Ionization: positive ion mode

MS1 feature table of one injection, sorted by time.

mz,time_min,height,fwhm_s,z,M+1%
193.158,7.69,3.0e3,3,-,-
848.541,7.69,3.0e3,3,-,-
745.594,7.69,2.9e3,44,-,-
767.545,7.69,2.8e3,22,-,-
179.142,7.69,2.6e3,3,-,-
161.132,7.69,2.6e3,2,-,-
623.313,7.69,2.3e3,7,-,-
743.549,7.69,2.3e3,5,-,-
207.174,7.69,2.3e3,2,-,-
325.211,7.69,1.4e4,3,1,19
744.568,7.69,7.0e3,11,-,-
575.502,7.69,6.4e3,36,-,-
794.589,7.69,5.8e3,25,-,-
728.565,7.69,4.9e3,8,-,-
360.222,7.69,4.3e3,3,-,-
835.660,7.69,4.0e3,16,-,-
341.161,7.69,3.8e3,3,-,-
757.541,7.69,3.6e3,18,-,-
836.609,7.69,2.8e3,16,-,-
707.374,7.69,2.8e3,2,-,-
303.214,7.69,2.3e3,2,-,-
538.342,7.70,6.4e3,35,1,23
752.523,7.70,6.1e3,6,1,34
626.393,7.70,4.6e3,20,-,-
796.618,7.70,3.2e3,7,-,-
670.419,7.70,3.2e3,6,-,-
865.525,7.70,2.7e3,5,-,-
362.241,7.70,4.0e3,4,-,-
883.507,7.70,3.3e3,12,-,-
625.515,7.70,3.3e3,52,1,48
719.577,7.70,2.9e3,35,-,-
343.788,7.71,8.0e3,54,-,-
265.253,7.71,6.0e3,2,-,-
700.525,7.71,2.6e3,38,-,-
339.289,7.72,1.3e4,3,-,-
383.278,7.72,5.1e3,18,-,-
625.522,7.72,3.2e3,3,-,-
357.301,7.72,6.7e3,1,-,-
149.929,7.72,3.3e3,3,-,-
407.317,7.72,2.4e3,2,-,-
271.154,7.73,2.3e3,4,-,-
230.141,7.73,3.0e3,7,-,-
280.095,7.74,4.4e3,6,-,-
622.442,7.74,3.0e3,16,-,-
825.477,7.74,3.0e3,9,-,-
706.586,7.75,5.9e3,9,-,-
421.234,7.75,3.0e3,31,-,-
460.270,7.76,3.8e3,4,-,-
840.516,7.76,2.6e3,12,-,-
709.492,7.76,4.8e3,24,-,-
504.350,7.76,3.1e3,3,-,-
133.066,7.77,3.5e3,6,-,-
248.059,7.77,2.8e3,12,-,-
673.389,7.78,2.3e3,4,1,42
471.332,7.78,4.1e3,40,-,-
560.411,7.78,4.0e3,16,-,-
510.355,7.79,8.2e3,3,1,24
909.534,7.79,3.9e3,19,-,-
865.521,7.79,3.7e3,8,-,-
769.551,7.79,2.8e3,3,-,-
282.222,7.79,1.6e4,3,-,-
472.366,7.79,7.7e3,5,-,-
825.484,7.79,3.3e3,3,-,-
301.181,7.79,2.7e3,13,-,-
166.990,7.79,2.3e3,5,-,-
428.334,7.80,9.4e3,10,-,-
559.129,7.80,2.8e3,2,1,45
245.099,7.80,2.5e3,7,-,-
552.402,7.80,5.1e3,3,-,-
574.380,7.80,2.9e3,2,-,-
230.138,7.80,2.8e3,4,-,-
437.193,7.81,5.3e3,56,1,31
69.994,7.81,4.2e3,106,-,-
665.464,7.81,8.5e3,74,-,-
375.223,7.81,3.0e3,3,-,-
559.383,7.81,2.5e3,29,-,-
331.264,7.82,4.8e3,3,-,-
337.105,7.82,4.7e3,4,-,-
128.952,7.82,3.5e3,28,-,-
142.991,7.82,5.2e3,3,-,-
280.095,7.82,4.9e3,10,-,-
399.255,7.82,2.7e3,29,-,-
112.019,7.82,2.4e3,34,-,-
379.283,7.83,1.9e4,3,1,21
265.253,7.83,1.8e4,3,1,20
536.369,7.83,6.4e3,3,-,-
441.251,7.83,6.0e3,3,1,24
471.332,7.83,4.4e3,39,-,-
284.910,7.83,3.9e3,10,-,-
769.573,7.83,3.0e3,3,-,-
558.348,7.83,2.9e3,2,-,-
271.154,7.83,2.8e3,3,-,-
99.513,7.84,1.3e4,94,-,-
744.567,7.84,6.2e3,10,-,-
362.241,7.84,3.5e3,18,-,-
218.148,7.84,3.3e3,3,-,-
229.139,7.84,7.8e3,11,-,-
400.305,7.84,4.3e3,50,-,-
628.535,7.84,3.5e3,18,-,-
133.065,7.84,3.2e3,23,-,-
363.181,7.85,8.7e3,3,-,-
578.415,7.85,5.1e3,17,-,-
351.224,7.85,3.2e3,3,-,-
414.271,7.85,3.2e3,10,-,-
365.178,7.85,3.3e3,2,-,-
248.059,7.85,3.1e3,10,-,-
289.254,7.85,2.3e3,3,-,-
489.361,7.86,8.2e3,78,-,-
796.620,7.86,3.1e3,7,-,-
869.545,7.86,2.7e3,37,-,-
790.545,7.86,2.7e3,4,-,-
98.962,7.87,1.8e4,27,-,-
460.271,7.87,3.9e3,22,-,-
622.441,7.87,3.1e3,35,-,-
559.131,7.87,6.3e3,3,-,-
709.491,7.87,4.7e3,32,-,-
128.954,7.87,3.3e3,2,-,-
230.144,7.87,3.3e3,3,-,-
371.103,7.87,2.5e3,2,-,-
561.131,7.87,2.4e3,2,-,-
165.991,7.88,1.1e4,44,-,-
752.529,7.88,6.1e3,13,-,-
414.275,7.88,2.4e3,4,-,-
70.993,7.88,2.3e3,25,-,-
796.514,7.88,4.3e3,20,-,-
865.518,7.88,4.1e3,26,-,-
560.128,7.88,3.1e3,3,-,-
742.530,7.89,7.4e3,40,-,-
769.574,7.89,3.7e3,7,-,-
908.506,7.89,2.8e3,37,-,-
100.957,7.90,7.0e3,108,-,-
142.989,7.90,6.1e3,39,-,-
149.083,7.90,6.0e3,125,-,-
741.530,7.90,8.8e3,35,-,-
666.475,7.90,6.3e3,31,1,36
337.104,7.90,4.4e3,35,-,-
91.009,7.90,3.8e3,23,-,-
92.505,7.90,2.7e3,28,-,-
400.766,7.90,2.4e3,15,-,-
91.506,7.91,1.7e4,30,-,-
516.388,7.91,5.6e3,13,1,44
743.537,7.91,2.6e3,2,-,-
703.844,7.91,2.5e3,30,-,-
793.543,7.91,2.4e3,9,-,-
621.438,7.91,1.4e4,93,-,-
825.477,7.91,4.4e3,28,-,-
92.006,7.91,2.3e3,25,-,-
100.511,7.92,5.3e3,94,-,-
167.988,7.92,4.8e3,90,-,-
578.520,7.92,2.7e3,8,-,-
848.538,7.92,2.5e3,9,-,-
245.099,7.92,2.5e3,4,-,-
868.541,7.92,1.1e4,37,-,-
134.118,7.92,4.7e3,17,-,-
753.522,7.92,2.4e3,3,-,-
184.986,7.93,1.7e4,33,-,-
143.960,7.93,1.0e4,32,-,-
516.382,7.93,5.5e3,2,-,-
743.548,7.93,3.3e3,2,-,-
866.533,7.93,2.8e3,6,-,-
152.083,7.93,2.4e3,22,-,-
406.264,7.93,6.5e3,11,-,-
145.956,7.93,4.5e3,30,-,-
301.079,7.93,4.4e3,3,-,-
604.435,7.93,3.0e3,5,-,-
722.503,7.93,2.8e3,19,-,-
271.151,7.93,2.4e3,3,-,-
428.335,7.94,9.9e3,12,1,27
361.235,7.94,1.7e4,58,-,-
247.167,7.94,4.0e3,6,-,-
163.098,7.94,3.8e3,87,-,-
757.551,7.94,3.1e3,4,-,-
826.480,7.94,2.5e3,31,1,68
230.141,7.95,3.6e3,5,-,-
182.962,7.95,3.3e3,14,-,-
473.363,7.95,2.9e3,42,-,-
384.310,7.95,4.3e3,23,-,-
190.107,7.95,3.1e3,43,-,-
166.107,7.96,6.5e3,6,-,-
575.499,7.96,4.5e3,3,-,-
866.521,7.96,2.9e3,18,-,-
869.554,7.96,2.3e3,3,-,-
716.518,7.96,4.1e3,46,-,-
399.249,7.97,2.9e3,7,-,-
516.343,7.98,1.8e4,4,1,26
140.997,7.98,1.4e4,46,-,-
234.040,7.98,1.3e4,40,-,-
538.342,7.98,8.9e3,42,1,25
667.555,7.98,5.5e3,2,1,54
883.498,7.98,4.5e3,28,1,41
667.562,7.98,5.5e3,4,1,45
271.154,7.98,2.7e3,8,-,-
472.362,7.99,8.4e3,21,-,-
236.073,7.99,5.4e3,22,-,-
162.103,7.99,3.7e3,36,-,-
534.390,7.99,2.8e3,54,-,-
744.590,7.99,5.2e3,1,-,-
111.021,8.00,5.4e3,16,-,-
166.987,8.00,2.3e3,39,-,-
312.328,8.01,1.1e4,2,-,-
